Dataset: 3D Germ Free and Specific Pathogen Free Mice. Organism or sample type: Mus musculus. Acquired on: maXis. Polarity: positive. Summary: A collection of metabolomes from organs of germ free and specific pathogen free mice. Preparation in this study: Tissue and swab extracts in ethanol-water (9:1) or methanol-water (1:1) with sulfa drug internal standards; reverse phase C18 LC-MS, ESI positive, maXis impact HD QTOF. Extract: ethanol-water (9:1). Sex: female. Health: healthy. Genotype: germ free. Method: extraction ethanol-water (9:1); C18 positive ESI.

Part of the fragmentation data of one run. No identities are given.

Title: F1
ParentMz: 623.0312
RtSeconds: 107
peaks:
246.971 : 48, 249.241 : 76, 280.158 : 49, 324.987 : 60, 337.052 : 69, 342.169 : 52
348.942 : 60, 368.858 : 45, 386.890 : 61, 415.951 : 54, 436.872 : 50, 437.046 : 62
471.010 : 42, 475.433 : 73, 476.856 : 74, 516.800 : 44, 518.836 : 58, 520.598 : 51
522.369 : 61, 526.858 : 94, 543.630 : 50, 552.873 : 65, 561.766 : 69, 570.824 : 52
599.024 : 45, 615.679 : 62, 618.089 : 51, 623.037 : 100

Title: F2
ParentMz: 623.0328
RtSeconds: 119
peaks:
171.006 : 33, 243.938 : 44, 269.962 : 41, 298.138 : 22, 308.011 : 35, 308.953 : 59
330.855 : 36, 334.902 : 57, 347.818 : 25, 348.798 : 45, 391.766 : 28, 412.932 : 48
413.987 : 50, 415.955 : 35, 419.962 : 37, 450.884 : 41, 458.842 : 22, 477.998 : 100
478.829 : 41, 478.990 : 28, 479.991 : 61, 516.588 : 57, 540.003 : 49, 541.037 : 53
557.933 : 29, 557.989 : 32, 602.010 : 33, 623.041 : 71

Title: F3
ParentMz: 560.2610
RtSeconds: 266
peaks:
126.025 : 11, 128.018 : 10, 138.105 : 10, 139.090 : 9, 143.040 : 8, 159.118 : 11
175.107 : 11, 186.144 : 8, 192.067 : 10, 223.150 : 13, 266.209 : 8, 302.140 : 8
309.268 : 12, 355.250 : 10, 365.670 : 10, 388.476 : 8, 398.305 : 10, 443.800 : 8
462.268 : 9, 463.469 : 12, 500.794 : 8, 502.250 : 7, 523.242 : 8, 534.201 : 8
555.251 : 14, 557.285 : 10, 558.247 : 11, 560.261 : 100

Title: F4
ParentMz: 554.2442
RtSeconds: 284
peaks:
78.002 : 10, 148.008 : 23, 153.054 : 8, 161.138 : 10, 166.121 : 10, 184.075 : 8
195.176 : 8, 197.094 : 10, 200.077 : 8, 280.977 : 9, 283.867 : 8, 355.040 : 8
395.257 : 9, 413.266 : 13, 413.325 : 8, 465.148 : 8, 472.137 : 10, 480.240 : 8
484.276 : 8, 485.240 : 8, 485.350 : 11, 497.259 : 8, 519.230 : 9, 520.280 : 8
520.297 : 9, 536.233 : 8, 536.269 : 8, 554.247 : 100

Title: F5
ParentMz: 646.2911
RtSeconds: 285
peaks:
148.897 : 11, 155.089 : 12, 169.096 : 11, 177.058 : 10, 223.102 : 14, 223.141 : 11
267.047 : 10, 337.114 : 12, 380.839 : 11, 391.149 : 13, 393.235 : 10, 395.200 : 12
439.010 : 18, 462.274 : 10, 484.238 : 11, 489.757 : 12, 515.026 : 10, 524.275 : 12
536.231 : 11, 544.288 : 12, 553.725 : 10, 554.244 : 100, 555.253 : 50, 556.256 : 29
561.260 : 13, 572.213 : 10, 572.266 : 19, 619.246 : 13

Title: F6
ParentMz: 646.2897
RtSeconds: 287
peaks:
102.071 : 19, 129.109 : 12, 131.081 : 18, 156.026 : 14, 158.094 : 14, 159.118 : 14
199.106 : 13, 212.119 : 12, 342.184 : 17, 345.657 : 14, 364.105 : 15, 364.132 : 14
376.198 : 13, 381.145 : 16, 407.152 : 12, 427.241 : 13, 458.374 : 12, 462.256 : 21
462.776 : 15, 516.204 : 13, 549.006 : 12, 553.182 : 15, 554.243 : 100, 555.266 : 56
556.244 : 40, 560.261 : 12, 572.213 : 13, 572.247 : 22

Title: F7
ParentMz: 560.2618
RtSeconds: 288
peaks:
87.045 : 7, 89.065 : 10, 89.078 : 8, 111.083 : 9, 126.020 : 8, 127.075 : 10
130.086 : 10, 150.005 : 9, 199.148 : 9, 202.110 : 8, 215.146 : 8, 225.164 : 8
277.188 : 9, 278.978 : 10, 282.175 : 8, 320.248 : 8, 337.253 : 7, 358.152 : 9
373.158 : 8, 416.280 : 9, 485.262 : 7, 504.252 : 8, 539.229 : 9, 540.210 : 10
542.254 : 8, 544.293 : 10, 558.235 : 22, 560.263 : 100

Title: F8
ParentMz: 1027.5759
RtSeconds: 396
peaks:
104.109 : 16, 171.878 : 14, 210.059 : 15, 216.054 : 15, 311.229 : 17, 346.141 : 18
361.276 : 17, 385.269 : 32, 457.659 : 12, 465.221 : 12, 483.248 : 24, 502.290 : 55
503.294 : 31, 504.305 : 13, 508.280 : 13, 520.342 : 16, 521.384 : 13, 524.270 : 17
524.337 : 12, 524.379 : 11, 524.570 : 12, 525.276 : 12, 526.292 : 100, 527.294 : 20
531.229 : 12, 542.320 : 20, 548.269 : 15, 786.343 : 13

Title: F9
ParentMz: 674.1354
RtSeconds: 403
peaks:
87.049 : 10, 184.104 : 9, 301.170 : 9, 305.178 : 8, 350.128 : 8, 357.204 : 8
362.998 : 9, 363.294 : 11, 397.163 : 9, 414.218 : 8, 478.172 : 9, 496.333 : 8
499.149 : 10, 512.921 : 11, 522.152 : 11, 529.178 : 8, 539.143 : 9, 542.302 : 8
557.159 : 11, 613.112 : 8, 614.175 : 14, 616.080 : 11, 616.174 : 100, 616.257 : 8
617.178 : 61, 618.185 : 21, 619.160 : 9, 656.176 : 19

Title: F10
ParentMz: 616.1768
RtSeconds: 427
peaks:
75.071 : 8, 86.098 : 7, 112.114 : 7, 208.028 : 8, 255.716 : 7, 262.902 : 7
273.057 : 8, 287.108 : 7, 289.221 : 7, 293.094 : 8, 302.120 : 7, 315.353 : 9
317.205 : 7, 341.310 : 7, 367.371 : 8, 373.277 : 7, 402.836 : 7, 429.269 : 7
480.170 : 10, 499.150 : 8, 556.174 : 7, 557.166 : 62, 558.159 : 16, 558.214 : 12
558.276 : 7, 561.244 : 8, 614.185 : 16, 616.176 : 100

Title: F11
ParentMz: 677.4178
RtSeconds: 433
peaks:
87.052 : 11, 102.908 : 9, 140.072 : 10, 140.088 : 11, 184.075 : 100, 184.110 : 13
185.004 : 10, 185.078 : 20, 191.099 : 9, 209.081 : 12, 317.159 : 10, 331.245 : 11
331.300 : 11, 339.080 : 10, 351.252 : 12, 365.137 : 11, 367.980 : 11, 393.191 : 11
404.833 : 11, 420.219 : 15, 437.221 : 12, 472.128 : 11, 491.341 : 9, 562.383 : 10
617.175 : 11, 618.178 : 9, 659.429 : 11, 660.697 : 11

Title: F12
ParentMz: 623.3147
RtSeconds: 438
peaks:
86.104 : 12, 115.059 : 10, 135.004 : 9, 135.080 : 9, 177.001 : 13, 184.075 : 100
203.053 : 10, 265.011 : 16, 265.043 : 11, 283.018 : 44, 293.250 : 11, 301.039 : 9
307.230 : 15, 323.191 : 9, 341.305 : 51, 342.307 : 21, 357.053 : 14, 367.180 : 11
380.823 : 11, 381.290 : 14, 419.836 : 10, 443.251 : 63, 443.365 : 9, 444.259 : 12
460.875 : 10, 461.277 : 19, 621.394 : 10, 623.314 : 81

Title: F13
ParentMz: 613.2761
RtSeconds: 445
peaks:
164.937 : 8, 184.076 : 23, 185.080 : 10, 186.910 : 8, 209.084 : 9, 214.098 : 9
214.933 : 10, 231.046 : 9, 238.861 : 10, 245.082 : 9, 284.125 : 9, 301.141 : 43
301.211 : 12, 321.172 : 11, 327.159 : 10, 328.196 : 8, 333.239 : 14, 335.125 : 100
336.126 : 36, 337.106 : 13, 337.184 : 9, 337.241 : 17, 337.268 : 8, 338.148 : 10
417.230 : 8, 418.217 : 8, 557.166 : 16, 557.281 : 8

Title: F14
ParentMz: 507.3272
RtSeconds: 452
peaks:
81.076 : 15, 142.069 : 14, 155.114 : 15, 156.039 : 13, 162.921 : 14, 169.093 : 13
172.029 : 11, 213.051 : 15, 236.987 : 13, 242.289 : 14, 255.137 : 14, 277.217 : 13
282.181 : 16, 301.145 : 12, 305.143 : 11, 321.242 : 15, 331.138 : 20, 341.140 : 15
345.243 : 11, 355.201 : 14, 364.254 : 14, 367.313 : 12, 372.167 : 16, 385.218 : 14
437.274 : 12, 461.253 : 11, 463.323 : 13, 507.329 : 100

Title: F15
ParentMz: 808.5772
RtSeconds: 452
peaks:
150.158 : 8, 155.074 : 8, 159.067 : 8, 164.011 : 7, 168.151 : 7, 184.074 : 100
184.112 : 11, 185.077 : 13, 265.182 : 7, 300.828 : 7, 313.275 : 9, 317.211 : 7
361.689 : 7, 374.175 : 8, 435.207 : 7, 437.042 : 7, 487.190 : 7, 504.331 : 7
527.392 : 7, 549.363 : 8, 551.042 : 7, 553.172 : 8, 575.507 : 8, 597.827 : 9
622.486 : 7, 665.431 : 7, 696.973 : 7, 808.567 : 10

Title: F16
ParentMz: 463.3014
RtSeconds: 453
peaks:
95.089 : 13, 111.047 : 15, 127.041 : 12, 136.935 : 11, 141.054 : 12, 151.105 : 10
154.943 : 10, 164.928 : 15, 169.083 : 11, 187.094 : 12, 191.123 : 12, 210.123 : 14
213.005 : 12, 213.940 : 13, 223.132 : 14, 237.155 : 14, 259.202 : 12, 267.160 : 11
268.113 : 10, 288.832 : 10, 317.931 : 12, 337.157 : 10, 361.935 : 11, 373.246 : 11
393.203 : 10, 403.207 : 11, 421.144 : 11, 463.300 : 100

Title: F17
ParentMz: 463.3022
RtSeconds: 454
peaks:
89.076 : 12, 89.896 : 11, 142.062 : 12, 142.921 : 11, 145.132 : 14, 155.067 : 13
164.933 : 11, 171.063 : 11, 186.089 : 12, 186.133 : 11, 190.969 : 10, 209.098 : 14
244.143 : 9, 254.145 : 11, 269.032 : 11, 273.041 : 11, 294.204 : 14, 297.222 : 11
325.199 : 17, 337.161 : 17, 362.245 : 11, 369.114 : 10, 378.205 : 20, 379.133 : 11
406.118 : 10, 425.102 : 11, 461.293 : 10, 463.300 : 100

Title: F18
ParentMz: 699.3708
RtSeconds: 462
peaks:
74.099 : 13, 88.900 : 13, 142.952 : 12, 165.031 : 11, 173.081 : 11, 184.071 : 58
205.828 : 12, 262.917 : 15, 267.272 : 18, 310.209 : 11, 338.169 : 13, 340.076 : 12
348.029 : 11, 354.164 : 12, 359.322 : 13, 383.247 : 13, 387.222 : 12, 389.243 : 12
395.030 : 12, 400.290 : 11, 421.227 : 11, 439.292 : 12, 439.340 : 100, 440.346 : 42
440.389 : 11, 441.338 : 11, 573.367 : 11, 639.375 : 12

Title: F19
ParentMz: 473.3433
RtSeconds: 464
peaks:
101.063 : 6, 125.140 : 13, 133.103 : 8, 135.036 : 11, 136.084 : 10, 140.069 : 10
165.098 : 7, 206.922 : 8, 233.110 : 8, 242.127 : 11, 263.165 : 7, 275.100 : 7
279.223 : 12, 292.318 : 7, 301.210 : 5, 307.097 : 9, 308.275 : 8, 311.133 : 7
313.153 : 6, 328.162 : 10, 335.262 : 9, 345.227 : 7, 349.269 : 6, 353.281 : 7
415.197 : 6, 419.159 : 7, 457.041 : 5, 473.343 : 100

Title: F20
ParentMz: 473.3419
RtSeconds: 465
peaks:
70.081 : 10, 87.048 : 16, 98.928 : 12, 128.081 : 13, 135.085 : 13, 135.117 : 11
151.007 : 10, 164.939 : 15, 165.136 : 15, 167.075 : 10, 177.113 : 12, 179.135 : 9
184.074 : 17, 215.102 : 12, 251.124 : 11, 308.935 : 10, 312.127 : 10, 331.209 : 10
339.157 : 11, 343.217 : 14, 344.224 : 10, 373.223 : 10, 376.170 : 9, 388.393 : 13
410.105 : 11, 424.852 : 13, 471.358 : 11, 473.343 : 100

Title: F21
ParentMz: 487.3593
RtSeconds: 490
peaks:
102.139 : 10, 132.053 : 5, 133.087 : 6, 155.146 : 8, 156.031 : 5, 164.935 : 7
165.093 : 6, 176.020 : 5, 177.109 : 6, 183.065 : 5, 193.057 : 8, 204.129 : 5
228.193 : 5, 233.104 : 7, 239.140 : 6, 253.100 : 6, 261.248 : 7, 264.956 : 7
293.237 : 5, 309.160 : 5, 315.179 : 6, 329.176 : 5, 366.986 : 5, 372.198 : 5
378.982 : 7, 430.179 : 5, 479.260 : 8, 487.359 : 100

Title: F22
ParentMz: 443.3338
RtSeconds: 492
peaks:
95.093 : 5, 113.069 : 6, 118.922 : 7, 124.938 : 8, 131.088 : 7, 133.103 : 6
137.063 : 6, 142.947 : 5, 159.123 : 5, 160.115 : 6, 165.105 : 5, 172.045 : 7
172.121 : 7, 173.092 : 5, 184.075 : 8, 209.081 : 5, 233.183 : 5, 243.112 : 9
306.742 : 5, 320.089 : 5, 320.150 : 5, 329.201 : 5, 343.041 : 6, 344.825 : 5
392.726 : 6, 428.799 : 7, 441.353 : 5, 443.333 : 100

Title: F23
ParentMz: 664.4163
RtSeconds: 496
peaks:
51.910 : 7, 90.075 : 10, 118.093 : 7, 184.074 : 100, 184.100 : 9, 185.087 : 7
186.079 : 12, 193.129 : 7, 204.129 : 6, 215.102 : 10, 227.953 : 8, 229.085 : 6
263.247 : 6, 284.872 : 7, 291.130 : 7, 291.154 : 7, 333.242 : 6, 336.125 : 7
347.159 : 8, 347.259 : 8, 355.279 : 7, 362.294 : 9, 363.207 : 7, 367.294 : 7
379.327 : 6, 381.315 : 6, 388.836 : 9, 664.416 : 17

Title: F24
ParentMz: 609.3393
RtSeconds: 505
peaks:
110.913 : 8, 135.006 : 7, 147.071 : 9, 163.074 : 8, 182.085 : 8, 191.066 : 9
270.044 : 7, 278.215 : 9, 282.258 : 12, 282.288 : 9, 295.177 : 8, 301.144 : 13
307.188 : 8, 311.208 : 9, 337.198 : 9, 341.027 : 7, 344.970 : 8, 345.158 : 10
347.173 : 10, 353.271 : 9, 366.145 : 9, 405.181 : 7, 471.260 : 8, 487.327 : 9
527.292 : 8, 579.453 : 7, 607.313 : 7, 609.340 : 100

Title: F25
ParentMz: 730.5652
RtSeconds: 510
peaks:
125.133 : 10, 127.151 : 11, 133.091 : 20, 177.117 : 17, 183.216 : 19, 184.074 : 100
185.071 : 10, 259.116 : 16, 265.169 : 15, 281.164 : 13, 283.177 : 11, 293.169 : 16
299.193 : 11, 300.901 : 10, 313.277 : 11, 337.271 : 11, 362.949 : 11, 373.227 : 13
391.270 : 10, 398.233 : 11, 409.293 : 11, 421.357 : 10, 429.289 : 11, 446.820 : 10
462.819 : 10, 506.356 : 10, 552.439 : 10, 730.568 : 11

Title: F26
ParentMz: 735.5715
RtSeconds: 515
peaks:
107.107 : 10, 159.087 : 9, 164.975 : 8, 173.134 : 8, 184.076 : 100, 185.074 : 9
185.109 : 8, 195.115 : 9, 205.119 : 11, 233.150 : 8, 257.023 : 10, 279.187 : 10
307.184 : 10, 343.964 : 10, 350.206 : 10, 376.286 : 8, 377.275 : 8, 380.345 : 10
394.165 : 8, 405.213 : 8, 411.289 : 8, 435.277 : 9, 451.141 : 9, 462.292 : 8
528.506 : 9, 591.583 : 8, 598.476 : 9, 679.425 : 8

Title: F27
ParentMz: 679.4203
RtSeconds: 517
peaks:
85.906 : 7, 162.085 : 7, 183.065 : 7, 184.076 : 38, 199.117 : 10, 200.863 : 9
224.113 : 9, 231.046 : 8, 231.145 : 7, 265.079 : 9, 269.120 : 7, 281.137 : 7
286.166 : 7, 301.864 : 9, 305.244 : 7, 345.221 : 7, 353.264 : 7, 356.113 : 7
359.331 : 7, 371.222 : 8, 375.166 : 8, 378.987 : 7, 496.287 : 8, 559.169 : 8
609.398 : 8, 676.110 : 7, 677.460 : 9, 679.420 : 100

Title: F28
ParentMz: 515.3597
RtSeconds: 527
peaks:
97.079 : 14, 112.098 : 20, 133.087 : 12, 140.074 : 14, 143.088 : 14, 177.067 : 13
208.131 : 12, 211.214 : 18, 255.125 : 14, 260.815 : 16, 262.171 : 13, 275.152 : 17
286.314 : 15, 295.225 : 14, 311.033 : 14, 313.126 : 17, 315.233 : 15, 325.121 : 12
349.225 : 13, 363.169 : 13, 376.653 : 17, 377.213 : 14, 393.180 : 15, 416.240 : 16
426.170 : 13, 463.248 : 16, 501.716 : 14, 515.361 : 100

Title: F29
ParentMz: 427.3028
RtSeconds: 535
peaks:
89.061 : 9, 99.087 : 10, 107.093 : 9, 120.085 : 7, 121.069 : 8, 137.065 : 10
147.059 : 7, 158.978 : 8, 163.145 : 8, 174.143 : 8, 175.897 : 8, 179.178 : 8
183.017 : 9, 190.992 : 7, 196.136 : 7, 205.119 : 9, 234.123 : 7, 240.104 : 7
250.140 : 7, 256.878 : 7, 277.149 : 7, 305.251 : 7, 324.327 : 14, 326.337 : 7
366.127 : 8, 418.970 : 7, 425.267 : 8, 427.303 : 100

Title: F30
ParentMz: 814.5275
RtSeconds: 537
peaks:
52.076 : 6, 81.078 : 8, 161.150 : 9, 163.831 : 9, 164.011 : 19, 171.938 : 8
184.075 : 100, 186.077 : 11, 199.148 : 7, 240.241 : 7, 265.147 : 9, 291.236 : 6
341.305 : 18, 403.200 : 7, 429.162 : 8, 433.203 : 7, 433.250 : 7, 589.126 : 7
627.535 : 16, 628.530 : 10, 629.468 : 9, 631.490 : 6, 633.615 : 8, 675.621 : 9
714.438 : 6, 753.468 : 11, 812.530 : 8, 814.532 : 13

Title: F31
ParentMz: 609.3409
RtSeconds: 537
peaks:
126.080 : 11, 184.888 : 11, 196.991 : 15, 227.143 : 10, 247.034 : 11, 273.235 : 10
277.223 : 12, 280.159 : 11, 281.044 : 11, 285.126 : 10, 295.276 : 10, 298.043 : 12
309.171 : 9, 319.216 : 13, 323.242 : 13, 326.028 : 12, 335.259 : 20, 343.252 : 10
348.245 : 10, 362.280 : 11, 366.168 : 10, 384.256 : 12, 479.530 : 9, 490.342 : 12
590.416 : 9, 591.358 : 11, 607.476 : 15, 609.337 : 100

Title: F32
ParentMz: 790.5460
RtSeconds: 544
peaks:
97.069 : 3, 97.102 : 4, 109.071 : 4, 120.968 : 5, 164.012 : 6, 184.076 : 100
185.076 : 7, 186.074 : 4, 265.256 : 4, 339.288 : 7, 341.309 : 5, 354.281 : 5
433.329 : 4, 607.551 : 3, 645.478 : 4, 646.493 : 5, 647.505 : 6, 649.521 : 32
650.520 : 15, 651.537 : 25, 652.537 : 11, 733.433 : 4, 743.463 : 6, 772.549 : 11
773.548 : 7, 786.602 : 4, 787.548 : 4, 788.499 : 4

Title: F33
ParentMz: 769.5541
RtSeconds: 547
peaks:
91.061 : 12, 104.113 : 12, 109.107 : 14, 121.102 : 13, 123.120 : 13, 129.076 : 12
184.076 : 66, 193.058 : 14, 197.142 : 14, 201.150 : 15, 313.272 : 12, 316.300 : 12
339.250 : 13, 341.305 : 23, 360.187 : 12, 361.273 : 16, 385.269 : 12, 399.183 : 12
624.508 : 77, 625.511 : 50, 626.517 : 26, 627.441 : 13, 627.535 : 100, 628.538 : 29
629.541 : 21, 630.550 : 13, 765.555 : 16, 766.563 : 14

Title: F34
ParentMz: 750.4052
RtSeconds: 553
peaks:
81.077 : 22, 83.091 : 16, 133.110 : 14, 139.036 : 16, 176.155 : 16, 184.076 : 30
203.139 : 22, 208.004 : 14, 244.155 : 17, 255.118 : 17, 264.842 : 14, 293.204 : 14
343.163 : 17, 361.293 : 16, 387.281 : 17, 399.209 : 14, 405.293 : 15, 422.316 : 15
435.348 : 19, 523.264 : 14, 573.263 : 16, 606.555 : 15, 608.499 : 16, 709.376 : 100
710.382 : 64, 711.381 : 38, 711.511 : 14, 712.386 : 23

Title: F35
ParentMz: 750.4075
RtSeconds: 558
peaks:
94.043 : 10, 105.074 : 10, 143.090 : 10, 171.118 : 10, 184.076 : 26, 191.000 : 12
201.138 : 10, 201.171 : 13, 203.190 : 13, 247.171 : 11, 262.908 : 10, 343.339 : 10
381.292 : 10, 385.273 : 10, 389.338 : 10, 391.315 : 14, 394.313 : 10, 404.337 : 10
475.303 : 15, 535.429 : 10, 658.114 : 10, 707.049 : 10, 709.378 : 100, 709.550 : 10
710.382 : 25, 711.377 : 47, 712.379 : 30, 713.388 : 10

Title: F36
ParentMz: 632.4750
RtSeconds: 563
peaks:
118.087 : 12, 123.047 : 12, 140.074 : 13, 188.109 : 11, 189.111 : 9, 247.099 : 10
281.127 : 12, 285.097 : 9, 300.800 : 11, 308.106 : 9, 311.207 : 11, 333.180 : 9
348.307 : 10, 362.135 : 10, 363.284 : 14, 377.270 : 10, 377.297 : 11, 383.286 : 10
403.306 : 10, 533.384 : 11, 585.223 : 10, 586.984 : 10, 588.218 : 10, 589.361 : 9
607.528 : 10, 629.347 : 13, 629.457 : 10, 632.476 : 100

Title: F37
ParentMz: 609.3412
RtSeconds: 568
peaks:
123.045 : 14, 140.067 : 13, 173.092 : 13, 184.075 : 13, 195.038 : 15, 213.122 : 13
257.018 : 13, 259.244 : 15, 267.262 : 12, 282.319 : 17, 283.260 : 16, 286.836 : 12
302.189 : 13, 303.943 : 12, 359.165 : 16, 363.026 : 12, 390.249 : 13, 391.204 : 13
401.215 : 16, 423.772 : 14, 435.308 : 12, 440.311 : 13, 451.362 : 15, 466.217 : 14
530.488 : 12, 605.900 : 15, 606.365 : 12, 609.340 : 100

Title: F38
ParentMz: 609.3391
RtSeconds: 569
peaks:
97.106 : 10, 99.067 : 9, 133.110 : 9, 153.059 : 10, 155.114 : 10, 197.075 : 9
204.115 : 12, 213.120 : 10, 229.104 : 10, 243.178 : 9, 256.129 : 9, 269.296 : 9
283.124 : 13, 301.145 : 10, 307.188 : 11, 343.252 : 9, 403.151 : 10, 423.252 : 9
473.334 : 10, 503.230 : 10, 504.270 : 11, 517.420 : 14, 522.156 : 10, 551.146 : 9
559.385 : 12, 593.292 : 10, 607.708 : 11, 609.341 : 100

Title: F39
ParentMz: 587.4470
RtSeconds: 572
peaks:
83.094 : 8, 111.077 : 10, 121.073 : 11, 125.091 : 10, 133.099 : 12, 138.056 : 8
162.998 : 9, 177.121 : 9, 207.123 : 9, 222.109 : 8, 267.086 : 8, 291.191 : 7
339.103 : 7, 347.292 : 8, 363.340 : 8, 419.197 : 11, 431.343 : 7, 441.245 : 9
459.187 : 7, 459.332 : 8, 531.500 : 9, 539.338 : 8, 541.427 : 10, 567.411 : 11
584.297 : 9, 585.433 : 16, 585.516 : 10, 587.449 : 100

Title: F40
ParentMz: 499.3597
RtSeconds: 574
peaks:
114.931 : 6, 125.022 : 6, 128.068 : 7, 153.130 : 8, 173.019 : 8, 175.099 : 7
177.095 : 7, 193.099 : 7, 219.185 : 7, 222.242 : 6, 242.846 : 5, 268.266 : 5
287.226 : 6, 295.153 : 6, 313.168 : 7, 348.290 : 6, 349.244 : 8, 377.313 : 6
385.211 : 6, 417.378 : 6, 420.346 : 5, 432.177 : 7, 452.008 : 8, 452.296 : 6
453.332 : 6, 467.363 : 6, 497.249 : 6, 499.361 : 100

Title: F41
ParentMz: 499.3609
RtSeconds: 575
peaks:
130.161 : 10, 137.054 : 13, 155.107 : 10, 189.164 : 10, 193.160 : 9, 211.092 : 10
229.197 : 9, 243.026 : 9, 255.233 : 9, 259.100 : 11, 263.157 : 10, 295.153 : 9
305.116 : 10, 309.122 : 9, 329.191 : 9, 333.253 : 11, 341.079 : 9, 341.240 : 13
371.329 : 9, 388.241 : 9, 405.934 : 9, 429.347 : 9, 442.725 : 9, 443.135 : 10
455.349 : 14, 496.334 : 12, 497.414 : 9, 499.363 : 100

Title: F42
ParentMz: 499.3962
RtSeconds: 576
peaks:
48.977 : 7, 67.090 : 5, 108.095 : 4, 123.045 : 5, 123.085 : 5, 155.068 : 6
161.128 : 6, 181.163 : 5, 205.082 : 5, 235.131 : 6, 271.136 : 5, 271.172 : 5
271.218 : 5, 272.254 : 5, 278.176 : 6, 307.146 : 5, 327.271 : 6, 355.335 : 5
367.048 : 7, 377.333 : 5, 393.985 : 5, 409.346 : 5, 417.376 : 7, 439.257 : 5
445.398 : 5, 454.357 : 5, 497.332 : 5, 499.398 : 100

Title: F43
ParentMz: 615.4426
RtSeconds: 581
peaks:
121.042 : 11, 137.077 : 11, 184.895 : 7, 205.105 : 7, 206.853 : 9, 223.111 : 11
240.103 : 8, 255.226 : 9, 271.191 : 10, 297.130 : 7, 304.175 : 8, 311.292 : 7
317.151 : 7, 321.209 : 12, 326.297 : 8, 331.140 : 8, 335.222 : 8, 352.352 : 7
370.249 : 7, 375.184 : 11, 387.328 : 7, 443.276 : 7, 469.354 : 8, 485.310 : 9
561.102 : 8, 587.389 : 7, 613.471 : 9, 615.442 : 100

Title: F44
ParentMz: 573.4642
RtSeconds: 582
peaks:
143.018 : 14, 147.122 : 15, 150.136 : 18, 165.182 : 12, 180.121 : 16, 182.082 : 15
227.104 : 17, 231.130 : 15, 239.128 : 12, 250.152 : 13, 291.218 : 13, 291.251 : 17
293.203 : 14, 295.020 : 16, 295.296 : 16, 299.124 : 14, 349.303 : 15, 355.276 : 13
357.772 : 13, 369.144 : 13, 394.367 : 12, 485.393 : 12, 512.327 : 12, 512.385 : 15
515.332 : 14, 525.389 : 13, 571.416 : 100, 571.518 : 29

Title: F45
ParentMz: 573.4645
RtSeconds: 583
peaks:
85.107 : 12, 143.021 : 13, 149.144 : 12, 150.144 : 10, 153.098 : 14, 163.109 : 10
208.191 : 17, 208.214 : 11, 211.208 : 12, 236.088 : 11, 237.119 : 13, 239.128 : 10
303.205 : 14, 318.066 : 11, 350.880 : 10, 385.231 : 11, 399.257 : 12, 418.347 : 13
445.338 : 13, 480.226 : 10, 482.783 : 11, 497.330 : 11, 527.447 : 10, 531.371 : 10
543.264 : 13, 555.400 : 12, 570.004 : 10, 571.412 : 100

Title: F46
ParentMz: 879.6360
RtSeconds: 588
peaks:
104.113 : 21, 117.095 : 16, 134.093 : 20, 153.093 : 18, 211.245 : 16, 256.164 : 16
265.166 : 20, 268.015 : 18, 276.190 : 16, 292.301 : 16, 303.980 : 18, 305.977 : 63
306.023 : 23, 320.228 : 17, 344.323 : 16, 363.243 : 18, 365.232 : 18, 368.198 : 24
470.251 : 22, 520.444 : 17, 537.395 : 32, 603.551 : 17, 721.462 : 19, 868.313 : 16
875.676 : 28, 877.551 : 21, 877.637 : 17, 879.635 : 100

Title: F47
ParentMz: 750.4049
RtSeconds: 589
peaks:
87.047 : 10, 111.049 : 10, 113.139 : 10, 117.095 : 12, 137.098 : 10, 146.008 : 14
184.074 : 16, 189.133 : 9, 209.133 : 9, 219.842 : 10, 221.152 : 10, 237.054 : 11
247.208 : 11, 364.260 : 16, 385.276 : 15, 409.244 : 10, 580.319 : 9, 609.486 : 10
709.378 : 100, 709.550 : 9, 710.380 : 75, 711.381 : 64, 712.381 : 14, 713.370 : 11
747.556 : 52, 747.847 : 14, 748.557 : 39, 750.411 : 11

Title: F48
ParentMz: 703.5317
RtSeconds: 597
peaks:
133.085 : 6, 177.119 : 6, 184.076 : 23, 219.147 : 6, 233.120 : 5, 266.170 : 5
272.276 : 6, 284.185 : 6, 291.235 : 10, 312.149 : 6, 339.283 : 7, 447.367 : 7
447.400 : 6, 453.268 : 7, 487.449 : 7, 562.494 : 7, 563.529 : 8, 591.424 : 6
605.536 : 9, 609.377 : 7, 627.997 : 6, 653.217 : 6, 699.437 : 6, 700.715 : 7
701.415 : 6, 701.524 : 8, 701.543 : 14, 703.531 : 100

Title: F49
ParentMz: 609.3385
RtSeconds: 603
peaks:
112.129 : 13, 134.091 : 18, 137.097 : 14, 145.125 : 15, 172.120 : 13, 195.142 : 15
202.101 : 15, 226.248 : 13, 259.150 : 15, 282.317 : 27, 283.323 : 18, 295.163 : 13
309.163 : 15, 311.307 : 15, 324.145 : 16, 325.277 : 15, 377.322 : 15, 449.315 : 16
533.457 : 14, 534.307 : 14, 539.387 : 14, 567.440 : 14, 606.434 : 18, 606.698 : 17
607.309 : 20, 607.417 : 17, 607.501 : 24, 609.342 : 100

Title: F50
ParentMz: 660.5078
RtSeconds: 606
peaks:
91.061 : 16, 123.118 : 12, 133.115 : 11, 163.043 : 18, 166.106 : 12, 172.115 : 12
183.097 : 18, 217.127 : 11, 223.138 : 14, 245.072 : 12, 277.109 : 13, 291.228 : 12
292.162 : 12, 317.293 : 13, 336.195 : 12, 357.152 : 15, 421.206 : 12, 431.351 : 12
442.315 : 16, 465.337 : 12, 487.327 : 12, 599.434 : 22, 657.480 : 34, 658.364 : 17
658.494 : 22, 658.558 : 12, 658.961 : 17, 660.507 : 100

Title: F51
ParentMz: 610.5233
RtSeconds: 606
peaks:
133.092 : 58, 178.136 : 55, 181.085 : 62, 184.215 : 58, 186.890 : 59, 195.126 : 61
199.100 : 64, 227.245 : 63, 230.146 : 59, 253.990 : 77, 268.305 : 71, 282.313 : 100
283.315 : 57, 290.107 : 67, 301.135 : 93, 343.310 : 65, 377.220 : 57, 377.320 : 76
417.209 : 55, 422.717 : 55, 431.367 : 66, 436.054 : 80, 440.177 : 55, 449.376 : 55
479.921 : 65, 486.248 : 66, 526.224 : 61, 564.391 : 56
